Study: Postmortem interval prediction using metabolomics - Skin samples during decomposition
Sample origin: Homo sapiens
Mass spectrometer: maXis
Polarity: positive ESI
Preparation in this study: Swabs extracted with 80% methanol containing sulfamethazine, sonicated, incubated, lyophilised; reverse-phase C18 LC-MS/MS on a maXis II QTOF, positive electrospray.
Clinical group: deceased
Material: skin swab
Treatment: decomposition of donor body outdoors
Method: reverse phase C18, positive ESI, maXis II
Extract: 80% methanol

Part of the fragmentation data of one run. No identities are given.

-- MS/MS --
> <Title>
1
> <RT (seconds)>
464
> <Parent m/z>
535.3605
Peak m/z;RelativeIntensity
121.0555;4
139.1154;4
141.0891;4
157.0979;3
163.1484;3
164.1100;4
177.0848;3
195.0985;4
213.1325;3
221.1111;3
227.1293;3
233.1410;3
237.1101;4
245.1800;4
247.2500;4
251.2061;3
258.2099;5
275.2025;4
293.2129;6
298.1343;4
321.2180;4
377.2454;3
470.3015;4
514.4059;5
532.3840;7
533.3295;8
533.3753;19
535.3628;100

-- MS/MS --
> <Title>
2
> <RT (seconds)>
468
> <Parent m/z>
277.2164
Peak m/z;RelativeIntensity
84.0313;38
91.0498;64
93.0714;51
95.0915;56
105.0737;50
121.1014;50
122.1094;47
123.1173;48
133.1032;48
135.1230;79
136.1181;51
137.1040;83
151.1084;100
151.1270;55
163.1343;46
165.1017;49
165.1332;85
173.1349;66
175.1535;42
179.1514;76
187.1434;56
209.1606;48
217.1676;44
221.1501;35
231.2111;52
232.2132;37
241.1051;45
259.1723;35

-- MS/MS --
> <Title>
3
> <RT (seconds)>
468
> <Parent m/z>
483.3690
Peak m/z;RelativeIntensity
95.0858;11
116.0641;10
117.0868;11
125.0954;23
138.1048;10
155.1089;16
168.1345;40
171.1017;19
173.1118;29
187.0886;16
187.1376;11
201.1668;12
202.1111;11
202.1359;12
211.1387;10
213.1478;12
228.1649;19
245.1834;14
250.1649;11
279.2301;14
366.2943;49
367.3058;16
464.3190;16
464.3863;14
465.3451;17
465.3859;15
481.3681;65
483.3674;100

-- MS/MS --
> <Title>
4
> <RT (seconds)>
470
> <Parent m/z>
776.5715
Peak m/z;RelativeIntensity
97.1048;10
166.1258;11
172.1317;10
220.1336;8
222.1556;18
238.1516;9
268.1446;10
277.1956;9
292.2260;20
293.2270;11
295.2264;14
308.2206;10
310.2368;14
320.2245;17
338.2347;78
339.2403;14
382.2524;14
410.2498;17
464.3453;9
480.3151;17
480.3376;23
481.3310;16
482.3535;16
760.5022;9
773.5911;11
774.5220;14
774.5554;13
776.5670;100

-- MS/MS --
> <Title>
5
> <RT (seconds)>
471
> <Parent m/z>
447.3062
Peak m/z;RelativeIntensity
85.0230;4
97.1044;4
154.1000;5
161.1357;4
163.0970;5
165.1355;4
166.1281;6
166.9293;8
167.0664;5
177.0351;7
215.1772;4
275.1978;4
282.1760;6
302.2089;4
303.1234;8
303.2285;100
304.2252;14
309.1786;5
320.2495;5
338.7288;5
373.2649;6
389.1480;12
413.2971;4
427.3604;6
428.3368;5
430.3074;5
445.2400;35
445.3241;8

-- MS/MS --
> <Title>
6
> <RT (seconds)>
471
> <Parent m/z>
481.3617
Peak m/z;RelativeIntensity
122.1032;15
135.0793;14
151.1006;27
155.1075;19
168.1214;15
168.1407;20
173.1283;18
182.1193;26
185.1213;30
189.1149;18
190.0936;14
201.0989;19
203.1523;15
206.0586;14
229.1791;20
245.1159;14
246.1743;17
264.2402;17
267.2385;15
273.1705;17
275.1978;14
339.2396;16
366.3127;26
449.2920;15
467.3797;14
479.3248;32
479.3913;15
481.3609;100

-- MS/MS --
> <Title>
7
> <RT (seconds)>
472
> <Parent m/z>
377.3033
Peak m/z;RelativeIntensity
122.1006;4
149.0668;5
206.0810;4
207.1839;5
221.1948;3
223.1371;4
233.0809;3
249.2014;3
262.1888;5
279.2325;3
280.1671;4
291.2408;4
334.3085;3
337.2435;2
338.1908;3
348.2524;5
355.1862;4
357.1985;3
359.2482;4
360.2302;2
360.3133;5
367.7974;2
375.1865;6
375.2205;5
375.2847;24
375.3378;4
377.3026;100

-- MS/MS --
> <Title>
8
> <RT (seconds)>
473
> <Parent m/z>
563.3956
Peak m/z;RelativeIntensity
95.0850;29
139.1119;15
163.0845;12
165.1330;9
179.1001;9
197.0989;14
207.1339;29
211.0994;11
217.1937;10
221.1143;20
225.1186;11
249.1083;12
265.2412;24
277.2130;15
281.2260;13
295.2288;17
298.1406;14
316.2150;10
393.3929;12
438.2818;10
548.4482;15
560.3595;11
560.3948;14
560.4391;14
561.3340;11
561.3868;24
561.4650;10
563.3945;100

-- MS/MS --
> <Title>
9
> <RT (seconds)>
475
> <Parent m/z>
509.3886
Peak m/z;RelativeIntensity
86.0614;30
95.0907;32
101.0609;30
107.0528;36
126.1016;47
177.0758;31
179.1435;29
189.1153;31
194.1584;31
198.9973;33
199.1266;37
207.0886;29
213.1430;33
227.1372;32
229.0999;40
229.1862;32
235.1298;42
256.2623;32
279.2451;39
319.2276;40
335.2856;56
337.2826;52
365.2715;35
392.3136;34
397.2737;33
507.3580;75
507.4048;53
509.3853;100

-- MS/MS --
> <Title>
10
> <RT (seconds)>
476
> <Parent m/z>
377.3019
Peak m/z;RelativeIntensity
179.1159;2
193.1573;2
197.1203;2
221.2281;2
229.1602;2
249.1875;2
295.1300;2
315.1871;2
337.1959;3
360.3189;3
369.3613;1
375.1944;3
375.2710;5
375.6700;2
377.3045;100

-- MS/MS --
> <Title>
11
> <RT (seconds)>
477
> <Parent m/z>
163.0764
Peak m/z;RelativeIntensity
104.9622;16
105.0368;35
163.0775;100

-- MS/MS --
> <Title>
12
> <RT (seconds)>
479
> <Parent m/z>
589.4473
Peak m/z;RelativeIntensity
95.0467;12
135.1129;11
162.1272;13
179.1167;11
189.1040;12
190.9966;11
217.1417;11
229.1411;11
235.1585;11
244.1962;13
255.0165;18
257.0306;14
261.0750;12
261.2128;12
277.2102;40
279.1672;11
279.2198;15
286.1709;12
295.2283;12
304.1936;21
305.2284;11
335.2201;11
397.2200;14
487.3629;11
497.2824;12
499.2737;13
587.4382;31
589.4465;100

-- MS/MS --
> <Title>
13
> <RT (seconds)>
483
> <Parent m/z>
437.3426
Peak m/z;RelativeIntensity
88.1174;3
95.0842;6
128.1063;3
137.0543;5
149.1000;4
168.1496;5
173.1400;3
175.1142;3
176.1165;3
189.1657;4
236.1657;4
243.2157;3
275.1648;3
279.2036;5
281.1603;3
290.0942;3
317.2229;3
317.2643;5
359.2953;3
361.2488;4
375.2304;4
402.3481;3
419.3526;5
420.2141;3
421.3392;4
435.2466;4
435.3163;3
437.3459;100

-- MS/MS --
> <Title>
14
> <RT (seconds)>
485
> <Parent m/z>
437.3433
Peak m/z;RelativeIntensity
151.1203;8
159.1198;6
163.1326;4
184.2099;6
193.1064;5
197.1402;6
225.1673;6
231.1330;6
247.1938;4
251.2416;3
253.1855;6
262.1749;7
263.1529;12
268.2122;5
294.2821;4
295.2073;7
305.2255;4
323.3068;5
324.2125;6
393.3126;4
395.3140;9
412.3348;6
417.2936;6
419.3073;4
419.4017;4
435.3074;10
435.3592;3
437.3482;100

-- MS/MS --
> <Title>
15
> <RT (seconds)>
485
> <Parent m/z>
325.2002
Peak m/z;RelativeIntensity
136.1255;8
153.0840;5
153.0954;7
165.1715;3
170.1545;5
199.1707;10
217.1319;5
226.1797;10
247.2423;6
255.1852;4
265.2082;6
265.2599;7
266.2549;11
267.2435;2
269.1277;6
276.1962;7
283.2541;6
283.2760;4
285.2817;3
289.1772;2
305.2545;7
307.2218;4
307.2654;4
308.2003;7
323.1513;7
323.2774;4
325.2018;100

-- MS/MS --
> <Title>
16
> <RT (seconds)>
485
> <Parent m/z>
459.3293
Peak m/z;RelativeIntensity
86.0674;38
123.1046;55
159.1242;45
161.1345;53
163.0667;50
168.1293;56
176.1075;67
187.1393;57
194.0773;46
201.1147;44
202.0853;51
223.1465;47
249.2305;41
250.1371;42
257.2308;38
275.1783;46
289.2724;62
296.1926;45
297.2925;91
298.2806;58
303.2328;79
317.2275;42
342.0971;51
423.3556;55
439.3162;48
439.3923;44
456.3409;51
457.3543;100

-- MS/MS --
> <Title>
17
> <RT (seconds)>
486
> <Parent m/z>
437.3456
Peak m/z;RelativeIntensity
83.0590;15
98.0645;13
109.1025;9
121.1006;7
128.1110;9
154.0545;7
154.1233;8
157.1308;11
158.1582;9
163.1106;14
167.1402;9
174.1500;6
177.1547;12
180.1332;7
184.1149;6
211.1090;7
213.1578;8
217.1993;10
245.2199;12
278.2332;8
283.2582;7
295.2181;13
334.2464;6
418.3057;6
421.3488;9
435.2741;6
435.3338;9
437.3430;100

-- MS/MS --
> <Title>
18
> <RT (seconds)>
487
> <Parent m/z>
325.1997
Peak m/z;RelativeIntensity
109.0944;8
123.1139;7
125.0987;7
129.0956;2
136.9983;4
137.0527;5
143.0867;5
151.1129;7
153.1127;6
163.1505;7
167.1209;6
177.1621;8
183.0978;9
195.1187;4
247.1805;4
256.2416;3
273.1660;3
283.2629;3
289.1953;7
305.9595;7
306.2173;4
307.2709;4
308.1532;4
308.2997;4
309.2290;3
321.9655;3
323.3767;2
325.1971;100

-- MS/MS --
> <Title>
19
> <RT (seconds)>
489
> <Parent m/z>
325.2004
Peak m/z;RelativeIntensity
95.0898;6
99.0945;7
109.1013;8
138.0054;6
139.1080;6
149.1399;6
150.1435;7
177.1608;7
181.1223;5
189.1310;5
195.1241;6
203.1492;5
239.2160;6
249.2667;4
250.2171;7
253.2174;5
265.2533;7
267.2281;5
267.2729;29
270.2823;5
275.2021;6
283.2632;4
285.2854;28
286.2461;4
286.2772;13
309.2240;4
323.3106;5
325.1963;100

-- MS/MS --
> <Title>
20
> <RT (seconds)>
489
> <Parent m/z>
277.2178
Peak m/z;RelativeIntensity
147.1198;20
149.1186;18
163.1432;28
173.1323;16
173.1459;15
187.1263;20
191.0860;27
198.1438;20
218.0710;10
233.1282;18
243.1474;18
277.2195;100

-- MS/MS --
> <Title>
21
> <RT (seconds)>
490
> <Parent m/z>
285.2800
Peak m/z;RelativeIntensity
95.0795;73
97.0625;94
97.1014;90
107.0814;56
133.0876;71
135.1194;82
143.0942;33
145.1082;65
153.1165;45
158.1216;55
167.1476;87
172.0613;62
191.1664;49
193.1213;72
200.1504;47
201.1818;46
213.1839;64
229.2193;92
244.1377;87
248.2323;58
248.2457;56
249.1862;42
265.2552;73
266.2525;100
283.2701;56

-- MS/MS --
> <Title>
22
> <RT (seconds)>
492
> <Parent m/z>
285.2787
Peak m/z;RelativeIntensity
83.0912;96
89.0651;64
144.1018;78
147.0289;32
155.1400;67
165.1446;58
167.1461;100
186.1607;65
189.1202;43
219.1946;76
227.1894;74
228.1906;54
247.2471;69

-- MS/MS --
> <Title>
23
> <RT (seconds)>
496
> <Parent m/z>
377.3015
Peak m/z;RelativeIntensity
98.9765;5
150.0696;4
301.2653;4
305.2468;6
333.1994;3
359.3396;8
374.9556;5
375.1604;3
375.1936;4
375.2890;72
375.3409;6
377.3036;100

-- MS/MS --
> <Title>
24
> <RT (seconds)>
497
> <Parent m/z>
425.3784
Peak m/z;RelativeIntensity
96.0860;19
109.1012;21
110.1108;18
123.1130;57
145.0852;28
162.0988;18
163.1567;18
179.1851;18
180.9769;17
181.1616;21
189.1643;42
200.0121;17
205.1900;52
207.1788;42
210.1146;19
217.2017;43
231.2176;24
269.2360;23
283.2398;26
285.2624;20
329.2731;30
330.2609;26
405.3008;19
407.3742;71
408.3405;18
409.3532;25
423.3677;31
425.3724;100

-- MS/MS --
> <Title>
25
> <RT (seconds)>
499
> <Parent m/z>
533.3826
Peak m/z;RelativeIntensity
123.0837;3
130.0473;5
133.0646;4
150.0556;3
176.1119;4
185.1211;3
195.1024;14
195.1399;3
203.1841;4
211.0957;4
211.1406;3
222.1918;6
224.1825;3
242.2140;7
251.1301;5
251.2037;4
254.1750;3
262.2061;3
269.2240;4
270.1650;4
277.2171;3
295.1904;4
319.1148;5
364.2159;4
364.3253;4
391.2774;4
531.3828;11
533.3773;100

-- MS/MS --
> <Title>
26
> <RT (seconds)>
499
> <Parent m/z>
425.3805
Peak m/z;RelativeIntensity
95.0871;41
135.1228;11
157.0929;19
162.9670;24
168.1284;18
172.1309;15
173.1265;12
180.9925;32
184.1728;14
185.1339;14
189.1567;15
189.1747;16
191.1420;14
191.1770;25
201.1711;12
217.1960;17
225.1723;12
243.2202;14
251.1620;16
263.2252;11
350.1622;13
353.1906;16
379.2150;15
385.3412;12
407.3635;11
423.3177;14
423.3719;29
425.3841;100

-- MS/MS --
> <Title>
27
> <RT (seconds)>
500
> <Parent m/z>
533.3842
Peak m/z;RelativeIntensity
91.0542;11
107.0889;14
135.1274;13
139.1277;14
147.0649;12
151.1176;11
159.1172;11
177.1222;17
179.1161;13
195.0999;14
209.1907;16
233.2102;29
249.1599;13
251.2182;27
252.2176;15
258.2131;12
259.1936;11
269.2202;15
277.2081;32
278.1858;15
291.1948;15
375.2143;14
379.2887;12
515.4680;12
517.4089;12
531.3482;24
531.3912;29
533.3868;100

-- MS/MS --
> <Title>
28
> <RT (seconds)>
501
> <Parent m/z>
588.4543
Peak m/z;RelativeIntensity
93.0621;5
103.0369;5
122.0896;5
135.1075;5
171.1102;5
209.1474;6
210.1697;4
235.0928;5
235.2083;5
249.2648;5
255.2127;5
262.1775;5
276.2412;6
277.2106;15
281.1371;6
288.1977;28
290.1978;6
295.2185;9
298.1809;5
306.1262;6
306.2026;100
307.2095;10
335.2203;12
345.2870;6
347.1825;6
551.4597;7
586.4041;6
588.4535;24

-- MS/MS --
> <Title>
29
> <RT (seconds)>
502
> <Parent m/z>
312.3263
Peak m/z;RelativeIntensity
111.0761;3
119.0899;11
134.1135;8
164.1431;7
168.1422;9
181.1270;5
189.1145;10
195.0832;7
195.1389;8
211.0907;5
243.1031;10
264.0837;8
275.1435;6
275.1954;6
276.2744;5
293.1820;10
293.2199;14
294.1883;4
294.2159;6
309.9122;11
310.2840;7
312.3268;100

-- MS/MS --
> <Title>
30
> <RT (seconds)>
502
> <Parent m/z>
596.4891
Peak m/z;RelativeIntensity
125.0741;12
139.1195;10
151.1100;9
152.1159;11
155.0956;11
170.1164;43
171.1022;10
184.1376;12
224.1609;10
240.1944;100
241.1986;34
242.1819;14
277.2123;10
278.1924;13
293.1806;14
293.2044;12
295.2254;14
314.2198;20
315.2526;11
317.2189;12
339.2728;37
467.2605;10
578.4695;78
579.4830;38
593.4486;10
594.4069;17
594.5179;28
596.4906;73

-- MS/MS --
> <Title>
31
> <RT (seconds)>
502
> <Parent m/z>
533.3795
Peak m/z;RelativeIntensity
85.0709;34
151.1376;25
167.0878;30
175.1407;31
184.1428;36
199.1507;41
203.1377;26
206.0853;28
210.1542;25
232.1246;27
235.1839;28
249.1098;25
251.2099;100
252.2075;31
253.1845;61
259.1700;25
276.1991;25
277.2275;38
295.2034;42
298.2696;27
323.3010;31
375.2331;26
375.2793;33
391.2628;33
392.2852;27
407.3290;32
518.4280;33
531.3594;56

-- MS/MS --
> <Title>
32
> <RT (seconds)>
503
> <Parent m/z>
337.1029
Peak m/z;RelativeIntensity
83.0845;1
100.0575;1
100.0786;1
107.0816;1
135.0971;1
142.1288;1
157.0863;1
159.1215;1
161.1223;1
163.1086;1
165.1204;1
185.1515;1
191.1762;1
198.1820;1
212.2072;1
217.1729;1
222.2205;1
245.2276;2
246.2285;1
247.2437;1
263.2261;2
278.2213;1
282.2898;1
296.2209;1
303.3064;1
321.3068;1
335.1296;1
337.1046;100

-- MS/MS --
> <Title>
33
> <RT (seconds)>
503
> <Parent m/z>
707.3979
Peak m/z;RelativeIntensity
179.0933;5
207.1432;5
221.1111;4
233.1768;7
240.1909;4
251.1911;4
255.1392;5
291.2110;4
305.2198;4
323.2335;6
337.0752;4
338.2042;4
352.3558;5
365.1259;8
366.1316;4
426.2535;4
427.2994;4
429.2533;4
453.3426;4
505.2692;4
521.1992;4
651.3412;5
704.4686;10
704.5192;7
705.4250;5
705.4893;8
705.5563;8
707.3953;100

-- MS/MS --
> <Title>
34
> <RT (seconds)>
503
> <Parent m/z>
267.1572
Peak m/z;RelativeIntensity
93.0693;87
96.0906;44
109.0657;54
111.1193;63
127.1107;61
153.1269;69
170.1553;100
183.1219;59
213.0877;67
250.2618;83
251.1810;77
265.2568;40

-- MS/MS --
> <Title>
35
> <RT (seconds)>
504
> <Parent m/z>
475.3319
Peak m/z;RelativeIntensity
165.0896;50
192.1060;50
193.0844;31
193.1207;100
200.0785;42
209.1543;43
211.0758;40
211.0985;41
211.1379;45
249.0656;87
269.1715;51
279.1822;47
305.1291;42
324.2290;37
331.1897;49
332.7021;59
361.1931;67
362.1825;38
363.2276;90
371.3165;61
384.3372;33
387.2976;36
394.3496;42
417.2594;65
458.3217;34
460.3684;58
473.2779;58
473.3327;43

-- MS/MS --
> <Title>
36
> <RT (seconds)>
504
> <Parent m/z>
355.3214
Peak m/z;RelativeIntensity
97.1005;36
107.0777;48
111.1197;49
141.1321;38
163.1446;55
168.1026;38
173.1067;47
175.1136;44
185.1324;36
189.1776;38
195.1799;45
197.1516;42
199.1715;49
235.2513;38
245.2298;97
263.2057;45
263.2361;82
279.2310;47
279.2639;52
281.2081;37
281.2476;75
296.1306;36
299.2576;100
300.2455;36
337.2951;45
353.2433;40
353.2928;53
353.3676;75

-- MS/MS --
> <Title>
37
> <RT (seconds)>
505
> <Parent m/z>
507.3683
Peak m/z;RelativeIntensity
107.0904;12
125.0830;12
141.0914;16
153.0854;13
157.0993;15
193.1310;10
211.1799;10
223.1784;21
226.1397;10
227.1302;10
239.1515;12
243.1523;10
244.1969;9
245.2426;10
249.1451;12
277.1895;20
277.2166;10
279.2478;13
280.1669;10
295.2277;16
337.2441;12
337.2755;14
491.3745;12
492.8268;13
495.8137;10
504.3853;20
505.3918;28
507.3624;100

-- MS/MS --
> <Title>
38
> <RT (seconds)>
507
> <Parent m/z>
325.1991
Peak m/z;RelativeIntensity
83.0896;10
99.0707;7
111.0786;6
136.1183;7
136.9812;9
149.1258;3
151.0754;1
163.0909;10
173.0893;8
177.1339;6
182.1234;4
216.1769;6
265.2489;5
269.1375;9
284.3075;4
309.2048;6
322.0497;3
323.1620;2
323.2044;5
323.2952;22
325.1989;100

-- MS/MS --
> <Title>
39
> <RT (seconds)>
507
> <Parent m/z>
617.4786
Peak m/z;RelativeIntensity
121.1064;6
161.0922;4
163.0871;4
185.1177;5
197.1088;5
199.1311;4
219.2077;5
273.1635;4
277.1992;5
282.1629;4
291.1971;4
303.2786;5
319.2275;9
320.2318;4
334.2898;5
335.2233;27
336.2183;9
389.2601;4
391.2399;4
413.3753;4
597.5021;4
599.4451;4
599.5062;5
614.4283;10
614.8972;5
615.3701;4
615.4700;26
617.4702;100

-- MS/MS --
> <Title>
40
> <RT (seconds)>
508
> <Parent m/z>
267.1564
Peak m/z;RelativeIntensity
116.1057;10
122.0593;9
137.1201;11
249.1378;14
249.2419;13
251.1974;10
265.1553;14
265.2449;9
267.1539;100

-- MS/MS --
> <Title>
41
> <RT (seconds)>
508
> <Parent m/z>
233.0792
Peak m/z;RelativeIntensity
76.9142;2
233.0785;100

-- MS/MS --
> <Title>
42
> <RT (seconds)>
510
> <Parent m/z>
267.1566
Peak m/z;RelativeIntensity
152.0946;100
249.1919;47
265.2159;86

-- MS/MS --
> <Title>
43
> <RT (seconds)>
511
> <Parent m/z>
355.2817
Peak m/z;RelativeIntensity
153.1009;11
167.1480;14
183.1397;12
191.1027;9
256.2579;13
263.2488;12
264.2322;13
296.2708;19
299.2259;15
331.3049;8
339.2857;6
353.2185;11
353.2357;10
353.2773;8
353.3232;27
353.3655;11
355.2802;100

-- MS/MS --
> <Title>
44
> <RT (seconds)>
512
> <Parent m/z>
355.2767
Peak m/z;RelativeIntensity
111.1207;31
119.0765;48
147.0803;38
181.1187;46
195.1377;26
212.1364;67
213.1355;50
218.8578;31
222.0418;51
233.0689;40
263.2370;56
279.2249;28
279.8571;18
280.2230;31
307.2253;31
353.2115;33
353.2416;33
353.2730;22
353.3678;100

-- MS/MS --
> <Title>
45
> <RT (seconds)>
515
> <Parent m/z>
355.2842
Peak m/z;RelativeIntensity
121.0653;14
123.1256;13
169.0190;4
183.1389;8
195.1270;10
237.1908;8
251.1922;7
263.1616;13
279.2069;3
279.2325;6
299.2618;5
335.2894;5
336.2610;8
337.3116;10
339.3371;10
353.2285;10
353.2989;22
353.3305;9
353.3642;17
355.2830;100

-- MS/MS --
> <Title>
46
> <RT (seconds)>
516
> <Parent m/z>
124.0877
Peak m/z;RelativeIntensity
123.0863;12
124.0558;10
124.0895;100

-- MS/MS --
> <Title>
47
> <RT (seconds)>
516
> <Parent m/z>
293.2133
Peak m/z;RelativeIntensity
91.0523;11
93.0670;11
95.0520;5
99.0831;8
101.0644;10
141.1165;10
149.0954;7
151.1170;14
159.1106;11
161.1109;10
163.1111;6
177.1305;9
179.1464;7
189.0997;8
191.1415;12
205.1180;14
223.1273;10
263.2034;12
275.2014;11
277.1757;8
277.1951;9
293.2163;100

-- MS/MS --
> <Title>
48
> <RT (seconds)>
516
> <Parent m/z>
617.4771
Peak m/z;RelativeIntensity
93.0707;5
109.1015;7
170.1952;5
175.1172;5
191.1788;6
203.1190;5
234.1936;5
243.2022;4
309.1920;5
319.2094;5
319.2428;5
320.2141;6
321.2292;8
322.2318;9
322.2630;5
333.1873;8
333.2042;9
335.1989;8
335.2289;11
336.2308;6
424.2358;5
424.2745;5
489.3682;4
490.3572;4
614.4397;4
615.4597;100
615.5859;7
617.4700;96

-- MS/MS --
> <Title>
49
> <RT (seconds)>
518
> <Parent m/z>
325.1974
Peak m/z;RelativeIntensity
95.0825;5
169.1404;5
192.1046;7
201.1110;5
213.1634;5
218.1587;3
221.1129;4
243.2149;4
253.2055;8
277.0050;7
277.2516;7
323.1874;4
325.2010;100

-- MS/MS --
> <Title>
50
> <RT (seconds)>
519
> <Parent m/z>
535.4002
Peak m/z;RelativeIntensity
121.1035;34
141.0983;28
153.1279;30
167.0688;39
183.0944;31
195.1390;26
224.2048;52
234.1589;26
251.1957;29
251.2164;26
258.2016;33
277.1480;32
277.1779;100
278.1829;27
282.2881;27
305.2100;26
323.2981;53
335.2241;24
367.2402;41
368.2410;24
375.2905;53
376.2818;25
381.2417;51
532.4337;51
533.3503;29
533.4047;25
533.4581;57
535.3924;91

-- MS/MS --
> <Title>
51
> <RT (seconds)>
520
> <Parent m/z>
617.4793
Peak m/z;RelativeIntensity
95.0872;7
96.0463;6
109.1043;8
113.1105;6
169.1292;6
180.1082;5
245.2296;5
261.2237;6
261.2787;5
265.2303;6
277.2159;6
305.2393;6
317.2202;10
319.1892;5
319.2130;6
320.2245;6
321.2495;18
323.2870;13
327.2701;5
333.2094;16
335.2308;10
336.1992;5
339.2787;6
597.4568;6
614.4543;9
615.3830;6
615.4573;50
617.4803;100
